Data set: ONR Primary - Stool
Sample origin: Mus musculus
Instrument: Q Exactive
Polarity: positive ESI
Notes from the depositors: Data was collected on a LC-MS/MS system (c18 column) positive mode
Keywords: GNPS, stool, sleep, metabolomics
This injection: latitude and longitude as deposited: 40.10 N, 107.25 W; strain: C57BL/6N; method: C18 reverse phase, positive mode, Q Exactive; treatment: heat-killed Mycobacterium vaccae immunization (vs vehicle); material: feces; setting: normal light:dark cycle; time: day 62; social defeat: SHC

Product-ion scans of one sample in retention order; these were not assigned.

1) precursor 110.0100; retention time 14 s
(68.9825 166); (82.0140 94); (83.0606 38); (86.9929 355); (93.0449 31);
(100.0244 544); (101.0252 27); (105.0034 1000); (106.0041 49)

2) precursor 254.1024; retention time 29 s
(70.0653 125); (84.0810 317); (87.0443 266); (118.0655 73); (138.0186 140);
(153.0663 134); (168.0659 271); (208.0611 253); (236.0912 266); (254.1008 1000)

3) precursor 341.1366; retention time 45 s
(66.9916 59); (110.0719 66); (174.0770 69); (341.1363 1000)

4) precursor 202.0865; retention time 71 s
(76.0849 57); (107.9565 57); (135.8863 68); (146.0597 72); (179.0002 144);
(200.0716 116); (202.0866 1000)

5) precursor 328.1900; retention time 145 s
(63.9852 453); (86.0966 454); (108.8944 538); (119.0480 542); (123.0444 1000);
(129.9394 512); (136.0756 721); (137.0233 626); (227.1293 524); (273.2036 591)

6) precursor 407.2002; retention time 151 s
(66.9873 59); (70.0654 84); (80.0081 52); (84.0809 105); (129.1023 110);
(156.0364 60); (182.1549 68); (243.0818 102); (361.8150 65); (407.2001 1000)

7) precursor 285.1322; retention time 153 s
(70.0655 136); (95.0488 57); (95.0607 69); (114.0660 151); (170.0597 165);
(211.0974 75); (285.1313 1000)

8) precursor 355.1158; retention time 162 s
(80.9174 62); (83.0602 67); (86.0969 78); (133.1749 71); (193.8654 68);
(196.1437 108); (355.1160 1000)

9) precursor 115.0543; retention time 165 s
(56.9653 36); (63.9585 16); (70.0654 287); (72.9375 230); (73.9379 129);
(74.9378 137); (90.9474 72); (91.9480 26); (92.9483 44); (115.0543 1000)

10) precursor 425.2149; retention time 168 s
(72.0809 65); (118.0319 184); (130.0319 72); (147.0587 906); (187.0396 66);
(266.0995 66); (278.0994 317); (295.1254 916); (407.1801 52); (425.2169 1000)

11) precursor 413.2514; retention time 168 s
(70.0655 52); (212.0707 715); (258.0582 84); (413.2520 1000)

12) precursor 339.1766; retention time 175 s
(75.0452 30); (180.1024 192); (208.0974 408); (218.1048 45); (339.1761 1000)

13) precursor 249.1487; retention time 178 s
(105.0703 98); (119.0853 152); (145.1010 137); (161.1330 111); (163.1119 94);
(185.1328 105); (189.1272 803); (203.1429 489); (231.1379 1000); (249.1470 715)

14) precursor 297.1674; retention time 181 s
(84.0808 29); (107.0490 42); (130.0860 24); (149.0597 1000); (207.0797 25);
(235.0748 28); (264.0786 27); (279.0687 28); (279.1025 145); (297.1659 300)

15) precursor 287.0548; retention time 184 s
(60.9601 42); (186.0667 57); (282.3421 62); (287.0548 1000)

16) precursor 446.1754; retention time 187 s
(139.0844 190); (214.2303 25); (267.1321 42); (286.7999 24); (298.6789 27);
(316.1120 52); (325.8344 22); (333.0910 40); (352.2419 25); (446.1757 1000)

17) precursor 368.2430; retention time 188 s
(59.0794 37); (84.0808 65); (290.2107 132); (304.2272 58); (332.2219 1000);
(350.2335 858); (368.2471 705)

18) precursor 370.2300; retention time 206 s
(52.9661 48); (81.8700 50); (111.9240 56); (114.1367 61); (167.9010 66);
(227.0119 61); (326.9373 61); (349.6917 64); (370.2285 1000)

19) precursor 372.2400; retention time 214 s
(69.8935 28); (113.0245 33); (182.0930 30); (251.1556 29); (281.0815 31);
(313.1076 117); (344.1148 34); (355.1191 203); (355.1577 33); (372.2445 1000)

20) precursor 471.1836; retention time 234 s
(93.0699 79); (109.1013 77); (210.2346 80); (299.1099 109); (332.8509 80);
(414.2830 81); (471.1835 1000)

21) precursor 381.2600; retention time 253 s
(81.0699 826); (109.1016 1000); (111.1029 753); (212.7973 808); (254.1135 837);
(319.1082 853); (327.0976 879)

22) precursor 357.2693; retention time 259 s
(81.0701 95); (93.0698 69); (95.0855 86); (105.0699 68); (107.0854 109);
(119.0856 78); (145.1010 73); (146.1048 78); (214.1672 84); (357.2704 1000)

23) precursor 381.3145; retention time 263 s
(81.0702 79); (105.0697 87); (107.0857 76); (109.1015 170); (121.1016 66);
(131.0495 271); (145.1014 181); (159.1168 84); (213.1635 61); (381.3112 1000)

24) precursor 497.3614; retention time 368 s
(146.1349 52); (184.0738 213); (203.0509 59); (497.3639 1000)

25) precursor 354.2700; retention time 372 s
(81.0702 70); (133.8638 74); (152.8755 64); (189.8402 65); (354.2700 1000)

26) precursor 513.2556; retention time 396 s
(104.9196 45); (124.9374 55); (174.2162 44); (198.9743 1000); (264.1327 47);
(338.2915 46); (407.3372 47); (421.2081 604); (422.2168 44); (513.2542 259)

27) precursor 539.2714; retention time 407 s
(95.1325 47); (189.1726 53); (198.9746 1000); (392.1225 53); (447.2244 451);
(539.2746 117)

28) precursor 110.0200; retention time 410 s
(55.9349 24); (67.0546 217); (72.9374 207); (77.9992 75); (79.0545 26);
(81.0701 42); (87.0042 1000); (88.0048 24); (90.9479 96); (96.0095 155)

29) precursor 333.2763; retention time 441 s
(71.0866 62); (264.2692 113); (270.8643 65); (333.2774 1000)

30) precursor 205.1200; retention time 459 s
(72.9375 96); (90.9479 24); (113.9639 1000); (131.9745 436); (154.9904 58);
(205.1228 202)

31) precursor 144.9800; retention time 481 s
(62.9295 195); (103.9556 143); (121.9663 1000); (144.9822 36)

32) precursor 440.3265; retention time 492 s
(138.8435 22); (158.0339 175); (257.3117 24); (305.2823 94); (440.3267 1000)

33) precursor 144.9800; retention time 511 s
(62.9295 199); (103.9556 127); (121.9663 1000); (144.9820 33)

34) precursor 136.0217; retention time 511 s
(50.9526 20); (76.1101 22); (94.8996 47); (109.0762 59); (136.0217 1000)

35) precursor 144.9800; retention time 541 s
(62.9296 187); (103.9557 153); (121.9663 1000); (144.9823 36)

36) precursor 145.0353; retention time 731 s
(62.9295 99); (78.9972 21); (84.9599 101); (97.0077 104); (102.9703 24);
(103.9557 75); (104.0083 39); (121.9663 489); (122.0194 1000); (140.0302 51)

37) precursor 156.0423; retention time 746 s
(72.9376 522); (73.9379 104); (74.0967 104); (90.9476 257); (113.9640 569);
(114.9662 96); (115.9641 78); (130.0635 58); (131.9742 287); (156.0424 1000)
